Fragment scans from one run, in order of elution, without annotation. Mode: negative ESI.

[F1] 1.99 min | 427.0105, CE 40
# mz	int
87.0083	40
96.9597	36
111.0074	100
191.0193	91
217.2036	95
240.7846	16
301.0008	27
307.0823	19
322.9574	15
329.0695	19

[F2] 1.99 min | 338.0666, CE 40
# mz	int
53.0212	24
116.0253	22
118.8934	25
128.0357	58
182.9011	27
300.9811	100
338.0705	39

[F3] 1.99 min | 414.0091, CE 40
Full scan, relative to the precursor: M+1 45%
# mz	int
88.9750	44
123.9527	45
276.9480	52
300.9783	65
322.3454	44
333.2200	49
349.9971	100
371.4561	49

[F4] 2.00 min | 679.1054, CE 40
# mz	int
220.0222	100
276.0449	18
278.0813	21
300.9849	22
328.0634	25

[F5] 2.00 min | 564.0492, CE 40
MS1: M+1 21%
# mz	int
181.9904	37
215.7470	31
251.0225	34
266.1664	35
300.9779	46
350.0491	44
460.0483	63
564.0547	100

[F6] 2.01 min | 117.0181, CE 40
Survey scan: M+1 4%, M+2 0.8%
# mz	int
60.2986	63
62.3559	100
65.3416	78
81.3813	70
86.7413	72

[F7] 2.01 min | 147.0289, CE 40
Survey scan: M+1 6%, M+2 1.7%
# mz	int
57.9312	96
138.8422	100
140.4294	95

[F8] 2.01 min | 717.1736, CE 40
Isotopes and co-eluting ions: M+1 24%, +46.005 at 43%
# mz	int
83.9347	20
97.9564	16
237.8900	16
300.9625	36
301.0060	100
449.5108	15
453.9311	17
484.4964	18
710.0801	39

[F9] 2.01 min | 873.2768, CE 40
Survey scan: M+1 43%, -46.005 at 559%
# mz	int
89.9188	31
193.1258	30
252.0691	36
300.9666	62
301.0087	100
453.3618	32
512.3635	33

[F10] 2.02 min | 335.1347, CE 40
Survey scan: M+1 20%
# mz	int
59.0129	22
62.5382	31
77.6124	12
94.1826	10
145.4135	11
248.6397	11
252.4123	11
277.3691	12
300.9909	89
335.1348	100

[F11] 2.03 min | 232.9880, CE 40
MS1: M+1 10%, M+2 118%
# mz	int
78.9585	5
96.9596	11
96.9688	9
145.0078	90
161.0036	11
188.9450	7
188.9980	64
214.9153	8
214.9798	5
232.9880	100

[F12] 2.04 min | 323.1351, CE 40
# mz	int
52.9433	27
59.0130	29
78.9586	100
87.0085	43
96.9690	44
203.0215	51
234.8066	25
301.0072	56

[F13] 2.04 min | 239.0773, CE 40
# mz	int
74.9901	23
78.9585	14
96.9592	18
130.8798	13
130.9917	58
136.9916	31
166.9103	29
174.0700	13
217.0397	100

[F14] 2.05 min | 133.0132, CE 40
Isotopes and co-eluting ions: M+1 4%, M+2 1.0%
# mz	int
52.8097	58
62.3909	100
62.4140	55
79.9450	64
93.7647	61
96.9339	53

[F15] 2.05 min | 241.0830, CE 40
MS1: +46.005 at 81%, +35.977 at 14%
# mz	int
59.0131	24
150.9156	29
153.0163	26
162.8942	30
241.0856	100

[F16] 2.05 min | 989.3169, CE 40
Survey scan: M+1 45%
# mz	int
300.9714	88
301.0122	100
392.2365	54
475.6531	57
498.1599	58
597.8483	60
791.6061	58

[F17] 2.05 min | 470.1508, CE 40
# mz	int
98.8697	27
128.0343	100
300.9851	59
349.3901	29
430.5125	25

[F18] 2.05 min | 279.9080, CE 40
# mz	int
78.9583	45
79.0698	42
122.8936	100
159.1855	44
164.0394	42
209.0288	46
244.0309	53
255.2133	38
262.0417	51
271.9292	49

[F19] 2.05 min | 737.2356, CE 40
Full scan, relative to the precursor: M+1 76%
# mz	int
52.9180	9
159.1407	9
215.9248	100
300.9911	32
690.5081	12

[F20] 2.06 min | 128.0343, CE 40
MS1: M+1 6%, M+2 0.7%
# mz	int
62.4406	100
65.4615	55
72.6362	50
76.6434	48
96.7363	53

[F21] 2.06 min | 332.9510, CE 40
# mz	int
78.9585	18
87.0075	100
96.9589	49
111.0089	33
191.0209	23
217.2508	73
228.9456	61
270.9626	17
300.9989	18
332.9515	59

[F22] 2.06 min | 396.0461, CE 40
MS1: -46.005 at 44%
# mz	int
181.9916	17
195.8454	15
300.9944	100
328.0617	32
350.0456	59

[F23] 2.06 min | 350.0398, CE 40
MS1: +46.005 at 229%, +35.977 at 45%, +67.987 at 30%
# mz	int
127.1675	14
128.0349	24
144.0459	20
150.0168	20
167.0438	24
181.9901	32
215.2172	14
215.2632	62
304.0541	27
350.0410	100

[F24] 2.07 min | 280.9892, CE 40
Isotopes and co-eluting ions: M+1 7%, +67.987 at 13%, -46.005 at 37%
# mz	int
87.0076	100
126.9891	20
127.0016	50
151.0000	22
176.9774	58
194.9899	22
213.0015	54
215.1850	32
234.9830	21
280.9925	41

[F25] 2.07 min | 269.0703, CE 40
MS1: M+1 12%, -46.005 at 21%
# mz	int
89.0064	32
131.0168	9
149.0282	20
167.0373	60
172.9782	37
183.1455	9
200.9706	49
215.9311	85
269.0697	100

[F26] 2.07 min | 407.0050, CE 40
# mz	int
89.8805	20
111.0084	36
198.9852	63
203.9818	17
232.9913	66
248.2032	21
276.2226	17
301.0010	100
302.9991	32
389.7955	21

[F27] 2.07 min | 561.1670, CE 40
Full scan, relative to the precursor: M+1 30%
# mz	int
212.0049	33
243.8584	34
300.9862	100

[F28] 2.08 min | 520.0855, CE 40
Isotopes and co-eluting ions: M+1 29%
# mz	int
59.0754	19
87.0089	22
111.0087	53
154.1104	19
191.0195	100
191.1941	20
296.9517	21
300.9818	39
328.0638	44
450.3203	24

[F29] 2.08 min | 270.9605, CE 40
# mz	int
87.0083	27
150.0176	11
151.0018	9
166.9487	37
171.0779	14
184.9612	28
193.0588	100
210.9421	9
213.0043	10
270.9641	18

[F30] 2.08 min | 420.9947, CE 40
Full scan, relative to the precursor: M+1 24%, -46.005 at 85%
# mz	int
111.0089	15
142.9671	23
191.0218	23
212.9733	10
214.1096	100
230.9850	15
254.9844	10
300.9717	20
301.0137	10
420.9988	17

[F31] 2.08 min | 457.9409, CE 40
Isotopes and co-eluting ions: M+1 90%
# mz	int
62.0478	13
63.9383	11
99.0093	13
212.9873	21
217.0225	100
300.9757	24
301.0095	20

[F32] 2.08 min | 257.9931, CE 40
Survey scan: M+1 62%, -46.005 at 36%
# mz	int
128.0353	43
183.9157	19
183.9940	39
197.9878	15
211.9875	100
221.8447	15

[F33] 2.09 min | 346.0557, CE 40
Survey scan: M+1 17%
# mz	int
78.9579	100
83.9630	6
96.8985	6
96.9682	31
123.9346	6
134.0476	26
150.9800	6
240.7631	8
300.9832	13
346.0574	74

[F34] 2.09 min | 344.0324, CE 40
# mz	int
111.0202	37
151.0520	19
165.9933	14
197.0348	10
212.0671	100
300.9660	38
301.0105	54
344.0345	68

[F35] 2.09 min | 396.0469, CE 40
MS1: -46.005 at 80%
# mz	int
77.9906	17
159.1769	18
300.9973	100
328.0617	28
350.0457	30

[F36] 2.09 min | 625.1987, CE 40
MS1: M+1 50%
# mz	int
159.1015	17
191.8973	14
286.0102	16
300.9616	24
301.0034	100
327.7943	18

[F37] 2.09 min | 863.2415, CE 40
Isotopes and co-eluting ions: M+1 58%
# mz	int
114.8648	24
195.8505	28
300.9812	100
301.0363	34
721.7457	31

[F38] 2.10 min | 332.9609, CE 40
# mz	int
87.0075	100
96.9587	35
111.0088	28
191.0217	25
213.0032	12
216.9462	45
228.9446	56
270.9624	12
300.9943	17
332.9575	52

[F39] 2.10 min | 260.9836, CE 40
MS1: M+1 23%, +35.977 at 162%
# mz	int
50.9869	12
119.0502	22
129.0145	61
145.9989	16
173.0032	89
181.0518	51
214.9318	17
215.2759	100
216.9928	97
260.9812	96

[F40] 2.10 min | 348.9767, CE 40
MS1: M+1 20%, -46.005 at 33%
# mz	int
87.0084	100
96.9595	33
111.0088	30
176.9790	44
191.0202	59
244.9118	41
280.9912	80
300.9825	75
302.9748	47
326.8120	28

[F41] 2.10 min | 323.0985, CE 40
# mz	int
78.9541	28
78.9585	100
87.0080	52
96.9691	43
161.0464	28
198.0478	25
203.0216	50
211.0028	34
300.9833	42
323.0998	50

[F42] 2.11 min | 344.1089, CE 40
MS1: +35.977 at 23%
# mz	int
96.9585	11
100.9766	11
111.0194	25
212.0680	77
214.0958	100
214.1225	79
261.2472	12
300.9686	26
301.0100	31

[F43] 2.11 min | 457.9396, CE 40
# mz	int
79.0920	6
202.0756	7
212.9869	12
214.2676	100
300.9807	23
323.9588	17
367.9461	8

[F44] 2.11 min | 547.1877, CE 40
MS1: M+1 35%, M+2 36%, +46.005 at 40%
# mz	int
292.7520	44
300.9955	100
388.9749	49
427.3547	51

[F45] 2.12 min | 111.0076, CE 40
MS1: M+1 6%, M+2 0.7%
# mz	int
50.0181	41
63.6964	42
64.8521	45
70.3474	58
70.4083	39
97.0353	45
98.2823	43
111.0081	100

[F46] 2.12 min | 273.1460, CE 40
# mz	int
71.0398	19
87.0083	55
92.0931	17
133.0147	23
136.9859	19
168.9473	52
186.9582	32
216.0227	72
216.0498	100

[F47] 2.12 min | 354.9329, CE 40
# mz	int
87.0078	10
96.9594	8
214.0082	100
250.9211	35
300.9873	32
354.9369	20

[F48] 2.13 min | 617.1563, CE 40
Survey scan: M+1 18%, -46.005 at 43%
# mz	int
68.0857	16
87.9289	17
118.9605	21
206.0626	16
301.0006	100

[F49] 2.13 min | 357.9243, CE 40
# mz	int
128.0356	96
161.9628	59
183.9938	65
301.0070	100

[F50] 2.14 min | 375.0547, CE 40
# mz	int
87.0080	16
111.0086	41
115.8661	14
191.0214	38
217.8340	100
268.7797	13
270.9850	59
301.0074	16
354.1932	14
370.1670	14

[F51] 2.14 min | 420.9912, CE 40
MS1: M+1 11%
# mz	int
78.9584	23
111.0088	55
142.9652	100
184.9785	40
191.0215	55
212.9742	31
230.9821	67
272.9975	36
300.9884	57
316.9862	31

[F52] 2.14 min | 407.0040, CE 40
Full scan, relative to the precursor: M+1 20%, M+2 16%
# mz	int
111.0086	43
188.9987	20
191.0205	32
193.0258	41
198.9826	89
232.9888	100
300.9713	25
301.0106	22
302.9973	54
407.0092	28

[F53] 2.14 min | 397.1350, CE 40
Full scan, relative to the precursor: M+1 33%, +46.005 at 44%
# mz	int
57.9834	10
111.0084	20
186.0479	14
191.0218	21
270.9845	19
300.9908	100

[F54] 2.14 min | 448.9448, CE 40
# mz	int
87.0075	56
111.0088	44
148.9833	22
191.0209	24
215.9341	100
218.9910	23
230.9890	23
234.9853	17
240.9708	87
344.9814	92

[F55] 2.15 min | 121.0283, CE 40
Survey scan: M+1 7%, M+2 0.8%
# mz	int
51.4558	5
54.3861	5
62.4134	9
66.3035	6
71.1954	6
106.2108	6
108.6011	6
121.0285	100

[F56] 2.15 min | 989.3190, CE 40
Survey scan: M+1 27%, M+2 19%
# mz	int
73.7959	16
79.0717	17
102.1710	23
103.2422	18
106.4736	22
215.3923	84
215.4190	100
222.8850	17
300.9945	60
493.6130	19

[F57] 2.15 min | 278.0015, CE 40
# mz	int
54.0243	7
66.9644	9
84.0279	9
116.0717	18
137.8486	8
215.1050	12
215.1296	100
278.0056	29

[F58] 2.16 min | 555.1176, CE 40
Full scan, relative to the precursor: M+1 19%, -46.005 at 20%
# mz	int
54.0614	11
86.9691	10
87.0085	34
127.0016	14
213.0016	52
215.8755	13
215.9001	100
300.9925	30
361.4437	12

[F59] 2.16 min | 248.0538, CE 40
# mz	int
96.9588	61
128.0354	20
139.1077	11
163.0402	10
180.0663	48
202.0504	11
213.9196	37
213.9458	100

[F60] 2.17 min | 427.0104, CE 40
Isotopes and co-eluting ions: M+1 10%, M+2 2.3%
# mz	int
85.0283	14
87.0076	35
111.0076	97
191.0192	100
215.8791	6
215.9060	12
252.9500	6
322.9566	12
323.0034	16
427.0115	43

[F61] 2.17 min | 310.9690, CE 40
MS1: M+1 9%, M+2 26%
# mz	int
85.0284	11
87.0076	23
111.0076	71
129.0199	5
173.0104	4
174.9571	4
191.0191	100
243.0648	4
248.9651	10
310.9665	13

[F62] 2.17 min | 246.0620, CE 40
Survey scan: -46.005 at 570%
# mz	int
79.8969	70
103.9204	78
140.8952	86
246.0627	100

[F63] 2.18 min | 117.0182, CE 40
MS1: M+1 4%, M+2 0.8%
# mz	int
65.9199	100
73.0293	80
111.8724	89

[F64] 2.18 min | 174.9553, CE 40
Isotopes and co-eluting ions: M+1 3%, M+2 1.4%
# mz	int
118.9652	28
146.9603	100
174.9556	14

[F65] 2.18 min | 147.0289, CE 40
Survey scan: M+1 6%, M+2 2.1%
# mz	int
62.4212	83
62.4243	100
62.6016	72
62.8980	69
65.4317	70
107.9033	70

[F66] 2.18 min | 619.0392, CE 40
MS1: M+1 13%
# mz	int
92.0296	9
157.0999	8
158.9538	8
171.0906	8
214.2267	100
214.2525	21
300.9845	34
303.7542	9
381.7871	10
604.5295	9

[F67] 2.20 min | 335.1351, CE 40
# mz	int
50.9350	10
59.0130	27
71.0129	17
113.0244	10
204.8005	12
262.9446	17
300.9911	17
335.1350	100

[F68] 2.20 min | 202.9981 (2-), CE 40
# mz	int
69.0333	45
71.0131	33
75.0038	44
97.0282	100
139.0017	37
141.0201	36
202.9979	31
215.2222	65
215.2485	36
300.9854	29

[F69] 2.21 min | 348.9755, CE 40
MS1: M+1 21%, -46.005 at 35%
# mz	int
87.0075	38
111.0083	12
176.9796	10
213.0032	17
213.9201	36
213.9460	100
244.9071	15
280.9926	35
301.0015	36
302.9739	20

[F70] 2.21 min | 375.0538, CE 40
# mz	int
108.9904	23
111.0087	54
139.0010	22
191.0191	100
214.9169	72
214.9567	64
215.0266	23
270.9851	79
301.0020	37
355.7456	25

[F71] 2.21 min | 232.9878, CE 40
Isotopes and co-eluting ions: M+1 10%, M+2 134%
# mz	int
96.9601	3
96.9690	3
145.0077	75
161.0044	10
183.0764	3
188.9474	4
188.9981	68
214.9776	4
218.7549	15
232.9882	100

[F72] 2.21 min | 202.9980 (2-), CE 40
# mz	int
69.0334	57
71.0134	31
75.0046	51
97.0283	100
111.0090	33
139.0018	51
141.0203	36
184.9786	36
202.9976	39
217.0318	67

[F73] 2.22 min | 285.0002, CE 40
# mz	int
54.5484	13
56.2826	13
57.2931	14
62.4082	24
77.7915	14
156.1569	17
215.2062	76
215.2330	100

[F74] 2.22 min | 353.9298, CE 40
# mz	int
80.9648	18
143.0467	19
201.2259	9
214.9292	21
214.9538	100
227.9199	11
285.9454	14
297.0053	11
300.9947	36
336.0549	12

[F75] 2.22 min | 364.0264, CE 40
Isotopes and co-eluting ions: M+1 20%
# mz	int
87.0082	22
150.0176	13
151.0011	6
207.1392	8
213.7543	100
260.0168	24
300.9755	20
301.0172	11
320.7088	6
364.0309	15

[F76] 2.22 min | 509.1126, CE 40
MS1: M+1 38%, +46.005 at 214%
# mz	int
191.0204	51
300.9667	43
301.0078	100
467.3852	30
504.0881	33

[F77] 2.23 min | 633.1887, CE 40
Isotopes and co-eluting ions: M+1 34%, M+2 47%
# mz	int
71.0864	80
103.8568	78
123.8404	88
188.9092	90
193.9087	83
300.9877	100

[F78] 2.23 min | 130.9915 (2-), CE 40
# mz	int
62.4101	26
89.8639	14
112.1828	13
117.2127	14
214.9822	100
215.0084	87
220.6196	15

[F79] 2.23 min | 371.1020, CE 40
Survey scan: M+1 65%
# mz	int
77.1021	27
188.9900	25
214.2516	81
266.8968	26
300.9845	100
310.1255	25

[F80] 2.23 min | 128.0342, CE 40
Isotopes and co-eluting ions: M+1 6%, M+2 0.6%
# mz	int
52.0512	53
62.4417	100
67.6965	47
71.0626	47
78.5591	52
93.8243	51

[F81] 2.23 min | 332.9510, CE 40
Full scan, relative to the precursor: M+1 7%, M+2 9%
# mz	int
87.0076	100
96.9589	39
111.0086	21
156.9599	17
191.0190	26
213.0024	14
219.2600	11
228.9415	50
270.9615	12
332.9515	55

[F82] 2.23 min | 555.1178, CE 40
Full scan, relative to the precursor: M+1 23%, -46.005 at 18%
# mz	int
87.0082	65
127.0012	19
213.0018	82
300.9796	100
369.1150	15
391.1105	17

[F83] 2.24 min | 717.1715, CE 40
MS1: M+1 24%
# mz	int
71.9554	20
186.0233	21
300.9723	100
301.0164	51
434.3979	24
477.9799	25
487.1023	30
653.1725	25
711.3950	46

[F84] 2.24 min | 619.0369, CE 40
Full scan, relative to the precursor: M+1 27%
# mz	int
96.8994	48
168.0140	47
237.8192	44
300.9960	100

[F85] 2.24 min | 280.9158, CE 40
# mz	int
86.9687	15
87.0075	100
126.9888	19
127.0014	45
151.0003	16
176.9038	14
176.9773	53
194.9901	22
213.0011	54
234.9833	21

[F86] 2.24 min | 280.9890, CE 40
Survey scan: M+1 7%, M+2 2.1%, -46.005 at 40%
# mz	int
87.0076	100
126.9893	17
127.0018	42
151.0005	15
176.9039	16
176.9775	56
194.9905	20
213.0014	47
234.9839	21
280.9892	37

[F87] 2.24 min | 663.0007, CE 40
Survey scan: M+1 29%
# mz	int
188.1531	12
190.7842	14
215.1648	40
215.1912	100
260.7569	13
260.7895	12
276.1136	13
301.0006	25
349.3733	12
601.5131	13

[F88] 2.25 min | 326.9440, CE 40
# mz	int
62.9444	28
111.0090	44
152.9187	100
191.0205	52
222.9307	44
256.0780	32
300.9995	34

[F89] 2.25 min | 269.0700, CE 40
# mz	int
89.0063	25
114.9513	11
149.0285	21
167.0376	50
172.9773	15
200.9740	29
216.7585	14
219.2403	9
219.2601	14
269.0703	100

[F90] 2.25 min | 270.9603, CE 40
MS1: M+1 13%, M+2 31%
# mz	int
87.0075	100
127.0016	21
144.9686	16
151.0022	13
166.9489	91
184.9599	93
210.9420	20
213.0042	48
265.9053	13
270.9595	68

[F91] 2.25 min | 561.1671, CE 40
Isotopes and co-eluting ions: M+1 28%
# mz	int
93.0379	10
214.1802	100
300.9755	21
301.0179	14

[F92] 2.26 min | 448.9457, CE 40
# mz	int
87.0077	52
111.0089	31
148.9845	29
230.9885	18
234.9862	21
237.0014	17
240.9703	72
300.9935	38
344.9816	100
386.9968	21

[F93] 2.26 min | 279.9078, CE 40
# mz	int
50.8078	24
79.0912	24
122.8942	100
147.6591	28
197.5972	24
208.0638	28
216.4840	81
216.5216	60
221.6139	55
221.6351	42

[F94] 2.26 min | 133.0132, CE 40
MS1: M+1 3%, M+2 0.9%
# mz	int
56.0533	86
56.3493	79
58.4426	99
59.7800	100
71.1533	91
103.5189	73
118.1937	90

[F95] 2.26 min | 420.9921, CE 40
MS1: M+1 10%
# mz	int
111.0075	66
142.9656	100
160.9777	33
184.9769	25
191.0193	73
212.9737	35
216.7863	67
216.8118	33
230.9823	63
316.9879	53

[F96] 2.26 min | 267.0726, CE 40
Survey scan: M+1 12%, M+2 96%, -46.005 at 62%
# mz	int
70.0872	16
113.0242	29
119.0113	18
128.9705	16
135.0320	54
151.0266	26
184.2100	19
221.0699	18
238.0356	16
267.0718	100

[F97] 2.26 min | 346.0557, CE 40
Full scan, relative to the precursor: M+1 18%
# mz	int
57.0183	10
78.9579	100
83.0851	10
96.9692	27
134.0476	17
284.0765	12
300.9959	21
346.0577	67

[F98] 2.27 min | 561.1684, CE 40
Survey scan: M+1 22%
# mz	int
54.9628	20
85.8886	19
216.9831	76
217.0102	100
300.9713	34
301.0076	43
444.7454	25
445.3523	22
561.1763	89

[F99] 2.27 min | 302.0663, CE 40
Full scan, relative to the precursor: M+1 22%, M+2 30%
# mz	int
55.7352	39
62.4943	100
62.4975	60
65.9145	46
84.3167	50
98.5716	43
104.3487	42
124.3392	45
162.2378	46
169.9619	43

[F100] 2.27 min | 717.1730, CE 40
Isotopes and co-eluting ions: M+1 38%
# mz	int
54.9599	6
117.1014	7
214.2354	100
244.8638	7
300.9711	19
301.0126	15
409.0559	8
608.7820	8

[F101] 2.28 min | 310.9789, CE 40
# mz	int
85.0283	15
87.0075	24
110.0249	7
111.0077	82
174.9572	8
191.0193	100
204.9773	7
217.2528	21
243.0628	18
248.9657	12

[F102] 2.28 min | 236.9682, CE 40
# mz	int
73.0289	31
87.0084	18
96.9588	81
117.0185	100

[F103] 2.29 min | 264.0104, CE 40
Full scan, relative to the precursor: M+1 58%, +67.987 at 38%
# mz	int
128.0352	46
174.0170	16
217.9012	100
218.0071	25
244.2601	14

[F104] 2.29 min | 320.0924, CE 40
# mz	int
64.9642	44
215.7579	100
300.9959	69
310.8488	43

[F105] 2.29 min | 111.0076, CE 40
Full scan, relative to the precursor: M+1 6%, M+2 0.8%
# mz	int
59.9621	71
66.3190	85
74.6610	100
99.2266	78
111.0090	98

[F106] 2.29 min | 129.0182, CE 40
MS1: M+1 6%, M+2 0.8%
# mz	int
58.4669	46
60.4937	47
62.3543	100
96.4856	51
123.3869	53

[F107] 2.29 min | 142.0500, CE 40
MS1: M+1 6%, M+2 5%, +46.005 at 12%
# mz	int
50.7705	70
61.9887	71
62.3689	100
69.4109	70

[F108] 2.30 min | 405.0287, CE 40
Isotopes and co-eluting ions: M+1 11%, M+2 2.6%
# mz	int
85.0284	12
87.0076	21
111.0077	69
129.0197	4
173.0105	4
191.0192	100

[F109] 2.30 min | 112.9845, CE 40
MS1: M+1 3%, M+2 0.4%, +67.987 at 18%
# mz	int
62.0884	88
63.0623	88
84.9954	92
86.9682	100

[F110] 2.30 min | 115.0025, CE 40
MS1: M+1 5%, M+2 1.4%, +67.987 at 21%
# mz	int
53.7867	100
55.4814	58
57.9053	64
60.5533	64
71.0133	80
78.1327	72
88.4394	59

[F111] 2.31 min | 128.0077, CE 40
# mz	int
62.3943	100
62.3974	90
123.3323	66

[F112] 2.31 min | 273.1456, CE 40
# mz	int
136.9863	38
140.8298	9
168.9487	17
204.9739	15
214.1237	100
214.1500	47

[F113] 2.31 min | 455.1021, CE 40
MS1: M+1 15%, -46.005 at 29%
# mz	int
50.6416	10
54.1142	12
62.3857	13
62.3889	15
65.1121	10
155.3942	10
173.4812	10
216.6611	100
244.4629	12
300.9932	33

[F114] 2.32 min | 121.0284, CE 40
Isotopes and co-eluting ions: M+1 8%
# mz	int
62.4120	10
62.4151	8
68.8957	8
80.4495	7
121.0284	100

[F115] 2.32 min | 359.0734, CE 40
# mz	int
52.0535	10
71.0129	12
115.0039	45
126.0157	9
135.0435	10
208.8408	11
214.1696	63
214.1962	100
300.9904	51

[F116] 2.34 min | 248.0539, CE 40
# mz	int
96.9589	100
119.0492	6
128.0344	50
163.0405	9
180.0658	60
201.9610	14
202.0507	15
215.9176	36
215.9435	16
248.0565	10

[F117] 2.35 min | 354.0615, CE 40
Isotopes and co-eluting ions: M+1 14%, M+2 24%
# mz	int
61.0207	24
80.9646	58
143.0462	33
225.0195	26
300.9691	79
301.0123	91
309.2597	29
320.2319	31
354.0662	100

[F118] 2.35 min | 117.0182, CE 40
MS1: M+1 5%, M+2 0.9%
# mz	int
53.2479	85
62.3582	97
90.1388	100
98.3159	100

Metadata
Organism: Triticum aestivum
MS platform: Thermo Q Exactive HF-X Orbitrap
Sample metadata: material: grain; extract: 80% methanol; method: negative polarity, C18; strain: Zhoumai 22; cultivar: ZM22; sample source: wheat grains
Data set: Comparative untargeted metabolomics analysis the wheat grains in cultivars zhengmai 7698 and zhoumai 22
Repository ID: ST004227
